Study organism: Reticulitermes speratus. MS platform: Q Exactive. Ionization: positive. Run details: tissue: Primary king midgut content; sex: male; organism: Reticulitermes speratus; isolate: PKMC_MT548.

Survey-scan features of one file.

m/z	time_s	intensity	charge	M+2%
328.2846	2215	2.4e4	-	-
278.1597	2215	2.4e4	-	-
323.9571	2215	2.3e4	-	-
728.6082	2217	5.0e4	-	-
304.1761	2217	3.8e4	-	-
441.2976	2217	2.5e4	-	-
754.5751	2219	8.3e4	1	-
588.5331	2219	7.9e4	1	-
731.6071	2219	4.3e4	-	-
721.5021	2219	3.8e4	-	-
548.5405	2219	3.8e4	-	-
345.9393	2219	2.9e4	-	-
395.2768	2219	2.3e4	-	-
260.1535	2221	4.9e4	-	-
794.3247	2221	2.3e4	-	-
786.3080	2222	3.4e4	1	-
305.2157	2225	2.3e4	-	-
304.2665	2229	6.0e4	-	-
712.5651	2229	3.5e4	-	-
335.2216	2229	2.3e4	-	-
728.6042	2230	6.6e4	1	-
756.6347	2230	4.6e4	-	-
564.4993	2230	3.6e4	-	-
310.8407	2230	2.6e4	-	-
572.5251	2232	7.8e4	-	-
593.4544	2232	7.7e4	1	-
749.5339	2232	3.2e4	-	-
386.2538	2232	2.1e4	-	-
822.4815	2235	6.2e4	1	-
540.1619	2235	2.7e4	-	-
697.2274	2235	2.7e4	-	-
605.5505	2236	5.8e4	-	-
852.5038	2236	5.2e4	1	-
868.4784	2236	4.2e4	1	-
307.2560	2236	2.7e4	-	-
338.0090	2238	3.6e4	-	-
306.2636	2238	2.6e4	-	-
226.1591	2238	2.1e4	-	-
568.5668	2240	5.4e4	-	-
716.5596	2240	4.9e4	-	-
574.5410	2240	4.7e4	-	-
313.2733	2240	2.6e4	-	-
340.0632	2240	2.4e4	-	-
575.5035	2242	4.7e4	-	-
1222.3450	2242	3.6e4	-	-
305.2423	2242	2.4e4	-	-
321.8858	2242	2.4e4	-	-
285.2211	2242	2.2e4	-	-
571.9057	2244	3.5e4	-	-
345.9393	2244	2.6e4	-	-
815.6363	2246	8.6e4	-	-
603.4963	2246	6.3e4	-	-
791.5634	2248	3.2e4	-	-
476.3067	2248	2.7e4	-	-
337.1963	2248	2.5e4	-	-
742.5753	2250	5.1e4	-	-
680.5835	2250	3.4e4	-	-
674.6445	2250	3.0e4	-	-
590.5149	2250	2.2e4	-	-
565.3628	2250	2.2e4	-	-
238.0151	2250	2.2e4	-	-
580.5666	2252	3.6e4	-	-
701.4934	2252	3.1e4	-	-
304.1998	2252	2.2e4	-	-
323.9318	2252	2.1e4	-	-
337.2732	2253	7.4e4	-	-
619.5294	2253	6.6e4	1	-
703.4825	2253	6.3e4	1	-
725.4731	2253	6.0e4	1	-
377.0186	2253	2.6e4	-	-
348.9220	2253	2.6e4	-	-
277.9099	2253	2.5e4	-	-
350.0601	2253	2.2e4	-	-
288.9221	2255	6.5e4	-	-
593.4548	2255	6.5e4	1	-
572.5253	2255	6.4e4	1	-
304.2626	2255	4.3e4	-	-
715.4444	2255	2.6e4	-	-
326.8869	2255	2.5e4	-	-
422.2900	2255	2.3e4	-	-
742.4637	2255	2.2e4	-	-
334.8815	2255	2.1e4	-	-
709.4990	2257	4.1e4	1	-
533.8424	2257	2.9e4	-	-
269.1748	2257	2.7e4	-	-
357.2360	2257	2.5e4	-	-
568.5662	2259	7.8e4	1	-
686.5561	2259	3.4e4	-	-
304.1899	2259	2.2e4	-	-
236.9084	2260	5.5e4	-	-
633.5629	2260	3.4e4	-	-
372.8830	2260	3.3e4	-	-
512.3308	2260	2.6e4	-	-
590.5492	2260	2.5e4	-	-
224.9562	2260	2.4e4	-	-
592.5662	2262	3.9e4	1	-
700.5730	2264	6.4e4	1	-
721.5020	2264	2.6e4	-	-
303.2166	2264	2.1e4	-	-
648.5332	2266	7.5e4	1	-
803.6360	2266	7.2e4	1	-
632.5592	2266	6.7e4	-	-
304.2664	2266	6.0e4	-	-
603.5228	2266	5.5e4	1	-
798.5407	2266	2.8e4	-	-
782.5679	2268	4.3e4	1	-
587.5486	2268	4.0e4	-	-
588.5533	2268	2.9e4	-	-
447.1176	2268	2.4e4	-	-
660.5570	2270	2.7e4	-	-
794.5675	2271	2.4e4	-	-
780.6352	2271	2.1e4	-	-
735.5175	2274	5.4e4	1	-
512.3307	2274	2.7e4	-	-
304.1877	2274	2.2e4	-	-
719.5439	2276	3.8e4	-	-
745.6227	2276	2.3e4	-	-
304.2337	2278	4.1e4	-	-
230.2479	2278	2.1e4	-	-
729.6078	2279	3.5e4	-	-
270.8550	2279	2.3e4	-	-
441.2977	2281	2.3e4	-	-
371.1676	2281	2.1e4	-	-
648.5330	2283	5.1e4	1	-
431.2383	2283	4.0e4	-	-
632.5592	2285	4.4e4	1	-
669.4862	2287	3.3e4	-	-
574.5564	2290	3.1e4	-	-
403.0016	2290	2.1e4	-	-
760.5856	2291	8.0e4	-	-
335.0327	2291	3.9e4	-	-
749.5328	2291	2.6e4	-	-
728.6041	2293	5.9e4	-	-
607.4705	2293	5.0e4	1	-
662.5723	2295	6.7e4	1	-
790.5122	2295	6.4e4	1	-
774.5383	2295	4.9e4	1	-
683.5025	2295	4.9e4	1	-
629.5122	2298	6.5e4	-	-
646.4896	2298	5.0e4	-	-
763.5489	2298	3.6e4	-	-
533.8427	2298	2.9e4	-	-
306.8863	2298	2.2e4	-	-
747.5727	2300	2.9e4	-	-
441.2974	2300	2.2e4	-	-
530.5146	2302	6.4e4	1	-
826.6770	2302	3.5e4	-	-
555.3536	2302	2.4e4	-	-
822.6432	2304	3.8e4	-	-
571.9055	2304	2.2e4	-	-
800.6613	2306	8.8e4	1	-
838.6182	2306	4.8e4	-	-
241.1223	2306	3.0e4	-	-
790.6309	2306	2.6e4	-	-
335.2217	2306	2.1e4	-	-
813.6857	2307	3.6e4	-	-
441.8880	2307	2.4e4	-	-
787.6693	2310	3.4e4	-	-
540.1622	2310	2.1e4	-	-
659.4073	2312	3.7e4	-	-
860.3273	2312	3.1e4	-	-
698.5932	2312	2.8e4	-	-
304.3073	2312	2.5e4	-	-
551.5033	2313	9.0e4	1	-
743.6234	2313	5.8e4	-	-
262.0688	2313	2.1e4	-	-
717.3879	2315	4.0e4	-	-
228.9786	2316	3.8e4	-	-
662.5485	2316	2.2e4	-	-
816.6491	2318	7.5e4	1	-
624.5928	2318	4.5e4	1	-
380.0165	2318	3.1e4	-	-
237.1638	2318	2.7e4	-	-
616.5643	2318	2.5e4	-	-
342.9625	2318	2.3e4	-	-
728.6393	2322	7.0e4	-	-
761.5910	2322	6.6e4	1	-
313.2731	2322	4.7e4	-	-
749.5697	2322	4.0e4	-	-
768.6348	2322	2.6e4	-	-
533.8428	2322	2.6e4	-	-
683.5016	2322	2.2e4	-	-
227.0162	2322	2.1e4	-	-
403.0018	2323	2.7e4	-	-
266.1354	2323	2.6e4	-	-
251.0003	2323	2.3e4	-	-
306.2636	2323	2.1e4	-	-
756.5921	2325	2.6e4	-	-
744.5904	2325	2.4e4	-	-
514.4828	2325	2.2e4	-	-
294.8671	2327	3.0e4	-	-
664.6242	2327	2.9e4	-	-
349.9972	2329	2.6e4	-	-
271.2267	2329	2.6e4	-	-
782.6508	2331	8.7e4	1	-
320.8696	2331	8.4e4	-	-
810.6821	2331	7.1e4	-	-
423.7768	2331	3.7e4	-	-
307.2560	2331	3.5e4	-	-
521.4934	2331	2.8e4	-	-
363.9673	2331	2.3e4	-	-
371.1675	2331	2.2e4	-	-
304.2664	2333	6.9e4	-	-
787.6052	2333	3.9e4	-	-
872.5434	2333	3.7e4	-	-
817.3999	2333	3.7e4	-	-
556.5310	2333	3.5e4	-	-
254.2115	2333	2.8e4	-	-
538.5195	2333	2.3e4	-	-
223.1691	2333	2.3e4	-	-
652.5879	2335	7.0e4	-	-
304.2299	2335	7.0e4	-	-
720.4628	2335	6.5e4	-	-
743.4624	2335	6.2e4	-	-
734.5146	2335	6.0e4	1	-
371.3156	2335	5.6e4	-	-
773.4849	2335	5.1e4	-	-
632.5389	2335	4.6e4	-	-
784.6642	2335	3.6e4	-	-
432.2803	2335	2.8e4	-	-
540.1610	2335	2.7e4	-	-
378.9778	2335	2.7e4	-	-
387.9526	2335	2.5e4	-	-
328.2846	2335	2.4e4	-	-
803.5799	2335	2.4e4	-	-
323.9571	2335	2.2e4	-	-
273.1224	2335	2.1e4	-	-
703.5091	2336	7.1e4	1	-
717.4597	2336	6.4e4	-	-
744.4759	2336	4.8e4	-	-
789.4585	2336	3.8e4	-	-
346.0267	2336	2.6e4	-	-
237.1487	2336	2.2e4	-	-
446.2913	2338	4.2e4	-	-
512.3310	2338	2.9e4	-	-
305.2423	2338	2.4e4	-	-
233.1534	2338	2.1e4	-	-
343.1642	2340	2.7e4	-	-
774.6017	2342	5.6e4	-	-
342.9625	2344	2.1e4	-	-
605.5123	2346	3.2e4	-	-
600.5566	2347	6.2e4	1	-
621.4861	2347	5.1e4	-	-
304.1928	2347	2.7e4	-	-
304.2661	2349	6.2e4	-	-
433.2146	2349	2.3e4	-	-
403.0016	2349	2.3e4	-	-
808.6675	2349	2.2e4	-	-
304.2715	2351	2.5e4	-	-
436.3422	2351	2.3e4	-	-
341.3048	2353	3.5e4	-	-
596.5981	2353	3.2e4	-	-
337.2733	2353	2.5e4	-	-
262.0690	2353	2.2e4	-	-
664.5880	2354	6.2e4	-	-
465.3343	2356	3.1e4	-	-
591.5344	2356	2.9e4	-	-
814.6768	2357	4.3e4	1	-
685.5174	2357	4.0e4	1	-
628.5514	2357	2.6e4	-	-
726.6249	2359	3.7e4	-	-
322.8682	2363	3.5e4	-	-
786.6010	2365	2.4e4	-	-
621.4855	2366	3.2e4	-	-
468.3041	2368	5.2e4	-	-
422.2901	2368	2.2e4	-	-
638.6086	2370	4.8e4	1	-
608.5983	2370	2.2e4	-	-
373.9630	2370	2.1e4	-	-
828.5157	2371	2.7e4	-	-
449.3600	2371	2.3e4	-	-
596.5981	2372	5.2e4	-	-
304.2717	2374	3.0e4	-	-
631.5276	2376	9.1e4	1	-
565.4231	2376	3.1e4	-	-
631.5543	2378	3.3e4	-	-
441.2977	2378	2.2e4	-	-
615.5797	2380	2.6e4	1	-
544.4940	2380	2.5e4	-	-
388.2541	2380	2.3e4	-	-
648.6293	2380	2.2e4	-	-
555.8547	2381	4.4e4	-	-
742.6193	2381	3.6e4	-	-
470.8453	2381	3.1e4	-	-
628.5518	2383	4.8e4	1	-
741.6436	2383	4.3e4	-	-
673.5173	2383	4.2e4	-	-
798.6832	2383	2.1e4	-	-
652.5877	2385	6.5e4	1	-
761.5694	2386	3.7e4	-	-
740.6406	2388	8.0e4	-	-
934.3467	2388	3.1e4	-	-
653.4152	2388	2.3e4	-	-
664.5883	2389	6.7e4	1	-
670.6352	2389	2.5e4	-	-
685.5170	2391	4.3e4	-	-
362.0453	2391	2.4e4	-	-
345.9392	2393	2.1e4	-	-
766.6557	2395	5.7e4	1	-
345.0179	2395	2.6e4	-	-
306.2636	2395	2.4e4	-	-
258.8994	2397	4.6e4	-	-
770.6506	2397	3.6e4	-	-
274.8732	2397	3.5e4	-	-
247.1046	2397	2.7e4	-	-
366.8663	2397	2.6e4	-	-
533.8424	2397	2.6e4	-	-
371.1676	2397	2.4e4	-	-
537.5357	2397	2.2e4	-	-
277.9099	2398	2.4e4	-	-
264.9608	2398	2.2e4	-	-
512.3307	2400	2.9e4	-	-
828.6937	2407	7.7e4	1	-
850.6740	2407	3.4e4	-	-
756.6352	2407	3.2e4	1	-
336.0080	2407	2.7e4	-	-
270.0680	2407	2.1e4	-	-
866.6486	2408	2.7e4	-	-
579.4389	2408	2.4e4	-	-
335.2215	2408	2.1e4	-	-
348.9219	2408	2.1e4	-	-
792.6719	2410	3.5e4	-	-
558.5097	2410	2.3e4	-	-
667.5064	2414	2.5e4	-	-
789.6215	2415	2.7e4	-	-
339.3448	2415	2.1e4	-	-
619.5272	2417	8.6e4	1	-
558.5455	2417	2.6e4	-	-
805.5955	2417	2.5e4	-	-
806.5990	2417	2.1e4	-	-
579.5343	2419	3.6e4	-	-
622.6138	2419	2.6e4	-	-
304.2665	2423	6.6e4	-	-
692.6552	2425	3.8e4	-	-
729.5044	2425	3.5e4	-	-
304.1924	2425	2.1e4	-	-
341.3046	2427	7.7e4	-	-
339.2891	2427	7.3e4	-	-
713.5304	2427	2.9e4	-	-
332.9594	2427	2.9e4	-	-
668.6170	2427	2.7e4	-	-
623.5598	2427	2.5e4	-	-
337.2733	2429	2.5e4	-	-
666.6040	2431	7.5e4	1	-
304.2628	2431	3.8e4	-	-
231.1591	2431	2.1e4	-	-
414.2696	2433	5.1e4	-	-
687.5329	2433	4.3e4	1	-
812.6983	2433	3.0e4	-	-
770.6519	2435	5.5e4	1	-
304.2336	2436	4.2e4	-	-
622.6138	2438	3.9e4	-	-
420.3190	2440	7.0e4	-	-
457.2716	2440	5.7e4	-	-
441.2976	2440	3.7e4	-	-
684.6503	2440	3.7e4	-	-
279.2318	2440	2.4e4	-	-
629.5482	2444	7.8e4	1	-
796.6665	2444	2.9e4	-	-
428.3818	2444	2.2e4	-	-
607.5665	2445	7.8e4	1	-
589.5552	2445	2.6e4	-	-
628.5877	2445	2.3e4	-	-
656.5831	2447	3.6e4	1	-
677.5116	2448	2.4e4	-	-
304.2716	2448	2.3e4	-	-
666.6034	2452	7.0e4	1	-
675.5328	2454	6.2e4	1	-
654.6037	2455	7.4e4	1	-
620.4746	2456	7.4e4	1	-
641.4037	2456	4.1e4	-	-
625.4299	2456	2.8e4	-	-
295.0035	2458	6.4e4	-	-
810.6372	2458	2.1e4	-	-
477.2235	2459	2.9e4	-	-
323.9571	2459	2.6e4	-	-
566.5703	2459	2.5e4	-	-
357.2359	2459	2.2e4	-	-
609.3889	2461	2.6e4	-	-
311.1101	2466	2.4e4	-	-
233.1537	2466	2.4e4	-	-
313.2736	2473	2.1e4	-	-
654.6038	2474	4.8e4	-	-
675.5331	2474	3.7e4	-	-
676.6603	2474	2.2e4	-	-
668.6552	2476	3.3e4	-	-
768.6716	2476	2.3e4	-	-
366.8661	2476	2.2e4	-	-
345.0180	2476	2.1e4	-	-
226.0121	2476	2.1e4	-	-
266.1984	2477	2.2e4	-	-
304.3063	2479	3.0e4	-	-
283.2630	2479	2.2e4	-	-
252.1236	2479	2.2e4	-	-
335.2215	2481	2.8e4	-	-
677.5118	2482	3.3e4	-	-
572.5250	2484	3.3e4	1	-
598.5408	2486	3.1e4	-	-
267.1591	2486	2.4e4	-	-
386.2537	2486	2.3e4	-	-
